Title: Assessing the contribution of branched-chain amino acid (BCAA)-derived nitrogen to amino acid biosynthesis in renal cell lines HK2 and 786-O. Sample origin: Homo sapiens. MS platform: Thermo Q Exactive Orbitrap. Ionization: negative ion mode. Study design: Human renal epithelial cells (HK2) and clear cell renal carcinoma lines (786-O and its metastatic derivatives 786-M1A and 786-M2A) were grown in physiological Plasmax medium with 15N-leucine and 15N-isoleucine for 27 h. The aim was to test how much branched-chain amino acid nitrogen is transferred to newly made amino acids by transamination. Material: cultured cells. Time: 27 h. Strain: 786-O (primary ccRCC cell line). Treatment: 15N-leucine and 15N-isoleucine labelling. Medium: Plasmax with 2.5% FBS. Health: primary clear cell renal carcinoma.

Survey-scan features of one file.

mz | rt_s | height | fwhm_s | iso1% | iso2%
100.985 | 1052 | 7.0e7 | 28 | - | -
188.938 | 1052 | 6.2e7 | 22 | 2 | 1
166.957 | 1052 | 4.0e7 | 20 | - | -
122.967 | 1052 | 4.0e7 | 23 | 1 | 1
184.967 | 1052 | 4.0e7 | 24 | 3 | 2
440.859 | 1052 | 3.4e7 | 15 | 5 | 3
347.885 | 1052 | 3.0e7 | 14 | - | -
367.881 | 1052 | 2.6e7 | 14 | 5 | -
506.830 | 1052 | 2.6e7 | 15 | 6 | 3
206.949 | 1052 | 2.5e7 | 22 | 3 | -
612.795 | 1052 | 2.5e7 | 14 | 9 | 3
144.975 | 1052 | 1.9e7 | 22 | 2 | 1
140.978 | 1052 | 1.6e7 | 24 | 2 | -
546.823 | 1052 | 1.2e7 | 15 | 8 | 5
484.849 | 1052 | 8.6e6 | 15 | 7 | 4
718.759 | 1052 | 7.5e6 | 11 | 12 | -
559.813 | 1052 | 5.3e6 | 11 | 14 | -
277.924 | 1052 | 4.6e6 | 19 | 3 | -
171.960 | 1052 | 4.5e6 | 22 | - | -
401.368 | 1052 | 3.0e6 | 13 | - | -
579.808 | 1052 | 2.8e6 | 10 | 9 | -
356.903 | 1052 | 2.8e6 | 15 | 9 | -
256.926 | 1052 | 2.8e6 | 19 | - | -
348.386 | 1052 | 2.6e6 | 14 | - | -
296.918 | 1052 | 2.4e6 | 18 | - | -
453.849 | 1052 | 2.2e6 | 11 | - | -
362.890 | 1052 | 2.1e6 | 17 | - | -
738.755 | 1052 | 2.0e6 | 11 | 16 | -
310.934 | 1052 | 1.9e6 | 18 | - | -
654.786 | 1052 | 1.7e6 | 10 | - | -
402.883 | 1052 | 1.5e6 | 16 | - | -
526.825 | 1052 | 1.4e6 | 8 | - | -
145.983 | 1052 | 1.3e6 | 23 | - | -
449.859 | 1052 | 1.2e6 | 17 | - | -
613.296 | 1052 | 1.1e6 | 11 | - | -
666.278 | 1052 | 1.0e6 | 9 | 57 | -
237.931 | 1052 | 9.7e5 | 22 | - | -
482.869 | 1052 | 9.4e5 | 15 | - | -
489.852 | 1052 | 9.2e5 | 13 | - | -
168.972 | 1052 | 8.9e5 | 25 | - | -
268.923 | 1054 | 3.2e7 | 18 | 3 | -
312.913 | 1054 | 2.3e7 | 18 | 4 | 3
272.921 | 1054 | 1.4e7 | 19 | 4 | 3
96.988 | 1054 | 3.8e6 | 6 | - | -
652.787 | 1054 | 3.3e6 | 14 | - | -
94.980 | 1054 | 3.2e6 | 9 | - | -
343.895 | 1054 | 2.7e6 | 18 | - | -
246.941 | 1054 | 2.6e6 | 19 | - | -
389.876 | 1054 | 2.1e6 | 13 | - | -
270.941 | 1054 | 1.9e6 | 20 | - | -
376.905 | 1054 | 1.8e6 | 18 | - | -
468.854 | 1054 | 1.0e6 | 15 | - | -
295.404 | 1054 | 1.0e6 | 11 | - | -
150.962 | 1054 | 9.0e5 | 23 | - | -
116.959 | 1055 | 1.9e6 | 5 | - | -
100.001 | 1055 | 9.2e5 | 12 | - | -
204.970 | 1056 | 2.0e6 | 23 | - | -
91.022 | 1056 | 1.3e6 | 19 | - | -
124.001 | 1056 | 1.2e6 | 24 | - | -
673.764 | 1056 | 1.2e6 | 10 | - | -
640.776 | 1056 | 1.1e6 | 8 | 23 | -
167.960 | 1056 | 1.0e6 | 23 | - | -
726.745 | 1056 | 8.6e5 | 8 | - | -
620.782 | 1057 | 1.5e6 | 8 | - | -
567.800 | 1057 | 1.2e6 | 9 | - | -
355.872 | 1059 | 6.2e6 | 10 | 10 | -
408.854 | 1059 | 6.0e6 | 10 | 12 | -
375.868 | 1059 | 4.3e6 | 10 | 15 | -
734.733 | 1059 | 2.1e6 | 10 | 12 | 13
461.836 | 1059 | 9.2e5 | 9 | - | -
456.833 | 1060 | 7.7e6 | 12 | 6 | 8
522.804 | 1060 | 6.5e6 | 12 | 7 | 8
628.769 | 1060 | 5.3e6 | 12 | 10 | 12
562.797 | 1060 | 3.3e6 | 12 | 8 | 10
500.823 | 1060 | 2.9e6 | 12 | 9 | -
394.860 | 1060 | 1.2e6 | 12 | - | -
668.761 | 1060 | 1.1e6 | 10 | - | -
359.869 | 1060 | 9.2e5 | 12 | - | -
606.787 | 1060 | 8.5e5 | 12 | - | -
416.841 | 1061 | 2.0e7 | 13 | 5 | 6
350.869 | 1061 | 1.8e7 | 14 | 4 | 7
293.898 | 1061 | 8.6e5 | 13 | - | -
310.877 | 1063 | 2.3e7 | 14 | 3 | 6
178.933 | 1063 | 1.3e7 | 8 | - | -
288.895 | 1063 | 4.1e6 | 15 | - | -
538.778 | 1063 | 2.7e6 | 12 | - | -
644.743 | 1063 | 1.9e6 | 12 | 10 | 12
363.859 | 1063 | 1.7e6 | 10 | 22 | -
578.771 | 1063 | 1.3e6 | 10 | - | -
383.855 | 1063 | 1.2e6 | 10 | 20 | -
284.897 | 1063 | 1.2e6 | 14 | - | -
372.877 | 1063 | 9.7e5 | 15 | - | -
180.931 | 1063 | 9.7e5 | 17 | - | -
244.905 | 1064 | 2.9e7 | 15 | 2 | 7
472.807 | 1064 | 2.7e6 | 12 | 6 | 14
95.985 | 1064 | 2.3e6 | 8 | - | -
516.797 | 1064 | 1.7e6 | 10 | 5 | 17
222.923 | 1064 | 1.5e6 | 17 | - | -
328.887 | 1064 | 1.3e6 | 16 | - | -
424.828 | 1064 | 9.8e5 | 12 | 23 | -
204.912 | 1065 | 2.7e7 | 17 | 3 | 7
432.814 | 1065 | 6.2e6 | 12 | 5 | 12
366.843 | 1065 | 5.3e6 | 12 | 4 | 14
93.034 | 1065 | 1.7e6 | 24 | - | -
304.868 | 1065 | 1.4e6 | 16 | - | -
554.752 | 1065 | 9.9e5 | 12 | - | -
178.933 | 1066 | 1.3e7 | 9 | 1 | -
182.930 | 1066 | 9.5e6 | 18 | - | -
326.850 | 1066 | 7.0e6 | 13 | 5 | 14
260.879 | 1066 | 6.9e6 | 13 | - | -
138.941 | 1066 | 6.5e6 | 18 | 1 | 7
200.941 | 1066 | 5.4e6 | 19 | 3 | 7
448.788 | 1066 | 1.5e6 | 12 | - | -
156.951 | 1066 | 1.5e6 | 21 | - | -
382.817 | 1066 | 1.1e6 | 13 | - | -
262.877 | 1066 | 1.0e6 | 16 | - | -
116.959 | 1068 | 1.2e7 | 21 | 1 | 7
160.949 | 1068 | 5.4e6 | 21 | 3 | -
80.011 | 1068 | 3.3e6 | 13 | - | -
95.985 | 1068 | 2.9e6 | 5 | - | -
342.824 | 1068 | 1.2e6 | 12 | - | -
220.886 | 1069 | 6.7e6 | 16 | 3 | 16
139.975 | 1069 | 4.2e6 | 13 | - | -
198.904 | 1072 | 9.1e5 | 17 | - | -
95.985 | 1073 | 2.6e6 | 10 | - | -
87.045 | 1073 | 9.5e5 | 8 | - | -
96.969 | 1077 | 9.8e5 | 14 | - | -
105.936 | 1077 | 9.1e5 | 13 | - | -
100.985 | 1078 | 2.1e7 | 12 | - | -
101.060 | 1083 | 1.3e6 | 6 | - | -
94.993 | 1083 | 9.6e5 | 15 | - | -
90.971 | 1087 | 3.1e6 | 23 | - | -
100.985 | 1088 | 1.5e7 | 19 | - | -
80.011 | 1091 | 9.9e5 | 25 | - | -
101.060 | 1097 | 1.2e6 | 19 | - | -
94.993 | 1097 | 1.1e6 | 14 | - | -
116.928 | 1102 | 9.7e5 | 18 | - | -
94.993 | 1105 | 1.1e6 | 8 | - | -
100.985 | 1106 | 1.1e7 | 14 | - | -
94.980 | 1110 | 4.8e6 | 8 | - | -
101.060 | 1110 | 1.2e6 | 14 | - | -
96.969 | 1112 | 1.1e6 | 36 | - | -
93.034 | 1119 | 1.9e6 | 70 | - | -
100.985 | 1120 | 7.2e6 | 19 | - | -
90.971 | 1122 | 3.6e6 | 9 | - | -
156.942 | 1122 | 1.4e6 | 14 | - | -
87.045 | 1125 | 9.2e5 | 15 | - | -
91.022 | 1127 | 1.3e6 | 126 | - | -
94.980 | 1130 | 4.9e6 | 14 | - | -
116.928 | 1130 | 1.3e6 | 27 | - | -
94.993 | 1130 | 1.3e6 | 18 | - | -
96.969 | 1130 | 1.2e6 | 20 | - | -
157.123 | 1130 | 8.8e5 | 27 | - | -
100.985 | 1136 | 5.5e6 | 16 | - | -
194.905 | 1136 | 3.8e6 | 109 | - | -
116.928 | 1136 | 2.8e6 | 109 | - | -
156.942 | 1136 | 1.3e6 | 78 | - | -
87.045 | 1138 | 9.4e5 | 22 | - | -
96.969 | 1146 | 1.1e6 | 8 | - | -
94.980 | 1147 | 4.5e6 | 5 | - | -
94.993 | 1147 | 1.4e6 | 17 | - | -
87.045 | 1153 | 9.6e5 | 24 | - | -
90.971 | 1160 | 4.1e6 | 6 | - | -
94.980 | 1165 | 4.8e6 | 10 | - | -
96.969 | 1165 | 1.1e6 | 79 | - | -
172.957 | 1172 | 1.0e6 | 16 | - | -
157.123 | 1174 | 8.6e5 | 14 | - | -
87.045 | 1176 | 9.0e5 | 5 | - | -
90.971 | 1181 | 4.3e6 | 13 | - | -
87.045 | 1181 | 9.0e5 | 7 | - | -
94.980 | 1184 | 4.2e6 | 7 | - | -
100.985 | 1189 | 3.1e6 | 17 | - | -
172.957 | 1190 | 9.7e5 | 53 | - | -
94.993 | 1193 | 1.8e6 | 36 | - | -
94.980 | 1195 | 4.5e6 | 5 | - | -
90.971 | 1200 | 4.4e6 | 20 | - | -
94.980 | 1207 | 4.7e6 | 21 | - | -
100.985 | 1210 | 3.0e6 | 9 | - | -
94.993 | 1210 | 1.9e6 | 16 | - | -
90.971 | 1211 | 4.3e6 | 7 | - | -
90.971 | 1218 | 4.6e6 | 9 | - | -
87.045 | 1219 | 9.4e5 | 38 | - | -
94.980 | 1224 | 4.3e6 | 9 | - | -
100.985 | 1233 | 2.7e6 | 5 | - | -
90.971 | 1234 | 4.7e6 | 18 | - | -
156.942 | 1234 | 9.5e5 | 60 | - | -
94.993 | 1236 | 2.1e6 | 23 | - | -
94.980 | 1238 | 4.7e6 | 13 | - | -
100.985 | 1238 | 2.7e6 | 5 | - | -
94.993 | 1242 | 2.1e6 | 5 | - | -
91.022 | 1248 | 1.3e6 | 53 | - | -
90.971 | 1251 | 4.6e6 | 26 | - | -
94.980 | 1254 | 4.7e6 | 10 | - | -
94.980 | 1256 | 4.4e6 | 5 | - | -
94.980 | 1264 | 4.8e6 | 12 | - | -
87.045 | 1270 | 9.5e5 | 58 | - | -
91.022 | 1274 | 1.3e6 | 31 | - | -
94.980 | 1276 | 4.7e6 | 4 | - | -
94.980 | 1277 | 4.6e6 | 12 | - | -
87.045 | 1285 | 9.1e5 | 11 | - | -
157.123 | 1285 | 8.6e5 | 16 | - | -
146.965 | 1287 | 1.2e6 | 27 | - | -
172.957 | 1290 | 1.4e6 | 56 | - | -
105.936 | 1290 | 9.7e5 | 16 | - | -
94.980 | 1291 | 4.6e6 | 10 | - | -
91.022 | 1291 | 1.3e6 | 8 | - | -
87.045 | 1295 | 9.6e5 | 6 | - | -
100.985 | 1296 | 3.1e6 | 45 | - | -
91.022 | 1296 | 1.3e6 | 21 | - | -
116.928 | 1298 | 2.7e6 | 5 | - | -
94.980 | 1302 | 3.9e6 | 5 | - | -
123.902 | 1304 | 1.0e6 | 49 | - | -
87.045 | 1307 | 9.7e5 | 12 | - | -
146.965 | 1308 | 1.0e6 | 17 | - | -
157.123 | 1308 | 8.8e5 | 10 | - | -
94.980 | 1309 | 4.2e6 | 10 | - | -
115.076 | 1309 | 1.4e6 | 394 | - | -
101.060 | 1311 | 1.2e6 | 165 | - | -
93.034 | 1312 | 2.0e6 | 209 | - | -
105.936 | 1312 | 1.2e6 | 24 | - | -
146.965 | 1322 | 9.8e5 | 26 | - | -
91.022 | 1324 | 1.2e6 | 12 | - | -
87.045 | 1324 | 9.7e5 | 22 | - | -
157.123 | 1324 | 9.1e5 | 20 | - | -
94.980 | 1339 | 4.3e6 | 16 | - | -
91.022 | 1340 | 1.2e6 | 37 | - | -
105.936 | 1346 | 1.3e6 | 40 | - | -
157.123 | 1346 | 8.9e5 | 5 | - | -
94.980 | 1348 | 3.7e6 | 5 | - | -
157.123 | 1352 | 8.5e5 | 9 | - | -
94.980 | 1355 | 4.0e6 | 8 | - | -
87.045 | 1355 | 9.2e5 | 18 | - | -
105.936 | 1360 | 1.3e6 | 38 | - | -
157.123 | 1360 | 8.8e5 | 5 | - | -
94.980 | 1364 | 3.8e6 | 7 | - | -
87.045 | 1365 | 9.7e5 | 7 | - | -
157.123 | 1376 | 8.6e5 | 9 | - | -
91.022 | 1382 | 1.2e6 | 17 | - | -
91.022 | 1388 | 1.2e6 | 13 | - | -
157.123 | 1388 | 9.0e5 | 14 | - | -
100.985 | 1389 | 1.8e6 | 10 | - | -
87.045 | 1389 | 9.5e5 | 26 | - | -
100.985 | 1397 | 1.7e6 | 31 | - | -
91.022 | 1402 | 1.2e6 | 40 | - | -
105.936 | 1402 | 1.2e6 | 23 | - | -
157.123 | 1407 | 9.2e5 | 10 | - | -
157.123 | 1419 | 8.9e5 | 6 | - | -
100.985 | 1429 | 1.7e6 | 5 | - | -
94.980 | 1433 | 4.0e6 | 19 | - | -
100.985 | 1433 | 1.6e6 | 21 | - | -
105.936 | 1434 | 1.2e6 | 19 | - | -
87.045 | 1435 | 9.8e5 | 44 | - | -
94.980 | 1444 | 3.7e6 | 5 | - | -
93.034 | 1444 | 2.1e6 | 123 | - | -
91.022 | 1444 | 1.1e6 | 25 | - | -
105.936 | 1446 | 1.1e6 | 13 | - | -
157.123 | 1448 | 8.7e5 | 10 | - | -
143.107 | 1452 | 9.3e5 | 9 | - | -
94.980 | 1464 | 4.0e6 | 13 | - | -
91.022 | 1465 | 1.2e6 | 12 | - | -
105.936 | 1465 | 1.2e6 | 25 | - | -
87.045 | 1465 | 9.8e5 | 31 | - | -
157.123 | 1473 | 9.1e5 | 38 | - | -
91.022 | 1487 | 1.2e6 | 16 | - | -
